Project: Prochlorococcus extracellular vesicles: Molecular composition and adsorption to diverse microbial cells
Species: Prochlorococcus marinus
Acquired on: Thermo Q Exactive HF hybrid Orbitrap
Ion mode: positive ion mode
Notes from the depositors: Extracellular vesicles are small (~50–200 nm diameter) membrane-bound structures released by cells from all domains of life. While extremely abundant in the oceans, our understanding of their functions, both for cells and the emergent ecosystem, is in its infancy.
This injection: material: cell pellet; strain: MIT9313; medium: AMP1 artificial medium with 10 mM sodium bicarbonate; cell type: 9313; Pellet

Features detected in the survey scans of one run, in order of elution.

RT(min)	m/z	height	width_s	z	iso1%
9.81	218.103	1.1e5	7	-	-
9.81	164.070	9.8e4	7	-	-
9.82	449.048	1.1e5	24	-	-
9.82	426.180	8.4e4	38	-	-
9.82	815.078	7.3e4	22	-	-
9.82	207.098	7.0e4	11	-	-
9.84	503.051	7.5e5	40	-	-
9.84	718.058	6.0e5	46	-	-
9.84	662.061	5.2e5	40	-	-
9.84	242.223	4.9e5	16	1	15
9.84	872.076	3.6e5	24	-	-
9.84	143.154	1.7e5	12	-	-
9.84	611.054	1.3e5	31	-	-
9.84	224.059	1.1e5	10	-	-
9.84	722.052	8.8e4	40	-	-
9.84	470.558	8.2e4	9	-	-
9.84	298.115	8.0e4	20	-	-
9.86	873.075	3.5e5	25	-	-
9.86	664.058	2.6e5	34	-	-
9.86	505.048	2.5e5	37	-	-
9.86	206.102	2.5e5	10	-	-
9.86	88.113	2.1e5	19	-	-
9.86	821.071	1.9e5	32	-	-
9.86	870.080	1.6e5	27	-	-
9.86	549.064	1.5e5	25	-	-
9.86	712.567	1.2e5	24	-	-
9.86	654.072	9.6e4	25	-	-
9.86	601.068	8.7e4	12	-	-
9.86	363.553	8.7e4	9	-	-
9.86	473.554	8.4e4	11	-	-
9.86	180.138	7.5e4	11	-	-
9.86	322.124	7.3e4	8	-	-
9.86	367.547	7.0e4	20	-	-
9.87	660.064	6.3e5	42	-	-
9.87	495.063	5.6e5	41	-	-
9.87	555.056	5.3e5	28	-	-
9.87	605.063	5.3e5	36	1	47
9.87	244.093	4.6e5	7	1	11
9.87	181.038	4.5e5	49	-	-
9.87	445.054	2.9e5	24	-	-
9.87	447.051	2.7e5	24	-	-
9.87	418.553	2.2e5	25	-	-
9.87	819.073	2.2e5	35	-	-
9.87	604.065	1.4e5	24	-	-
9.87	443.057	1.1e5	13	-	-
9.87	553.558	1.0e5	19	-	-
9.87	552.559	9.6e4	25	-	-
9.87	416.556	9.2e4	15	-	-
9.87	421.549	8.8e4	17	1	45
9.87	312.547	8.4e4	16	-	-
9.87	711.569	7.8e4	11	-	-
9.87	361.073	7.6e4	9	-	-
9.89	710.071	7.8e5	37	-	-
9.89	389.056	5.3e5	46	-	-
9.89	339.048	2.5e5	42	-	-
9.89	420.550	1.6e5	22	-	-
9.89	364.552	1.2e5	20	-	-
9.89	394.048	1.0e5	21	-	-
9.89	250.129	7.0e4	7	-	-
9.90	173.092	7.5e5	12	1	9
9.90	314.117	1.7e5	7	-	-
9.92	287.044	7.0e5	47	-	-
9.92	658.067	6.5e5	41	1	12
9.92	607.060	5.2e5	37	1	32
9.92	550.063	4.8e5	32	-	-
9.92	341.044	1.8e5	29	-	-
9.92	366.549	1.2e5	11	-	-
9.92	311.548	9.8e4	24	-	-
9.92	472.555	9.1e4	17	-	-
9.93	450.048	7.2e5	40	-	-
9.93	283.050	7.1e5	46	-	-
9.93	551.062	6.7e5	31	-	-
9.93	395.047	6.6e5	45	-	-
9.93	200.008	4.9e5	79	-	-
9.93	198.004	4.9e5	63	-	-
9.93	344.041	3.8e5	47	-	-
9.93	874.073	3.8e5	27	1	77
9.93	723.052	3.3e5	41	-	-
9.93	289.041	2.5e5	41	-	-
9.93	419.552	2.4e5	20	-	-
9.93	871.078	2.4e5	24	-	-
9.93	180.069	2.3e5	7	-	-
9.93	397.045	2.1e5	46	-	-
9.93	452.045	2.0e5	40	-	-
9.93	417.555	1.8e5	31	-	-
9.93	232.044	1.5e5	49	-	-
9.93	823.068	1.4e5	29	-	-
9.93	817.076	1.4e5	28	-	-
9.93	365.550	1.3e5	23	-	-
9.93	392.051	1.2e5	19	-	-
9.93	666.055	1.2e5	25	-	-
9.93	713.566	1.1e5	22	-	-
9.93	554.556	9.7e4	18	-	-
9.93	714.565	9.2e4	18	-	-
9.93	551.560	8.8e4	11	-	-
9.95	556.054	3.7e5	30	1	42
9.95	656.070	3.4e5	41	-	-
9.95	500.054	1.1e5	24	-	-
9.95	471.557	9.9e4	12	-	-
9.95	502.051	8.0e4	18	-	-
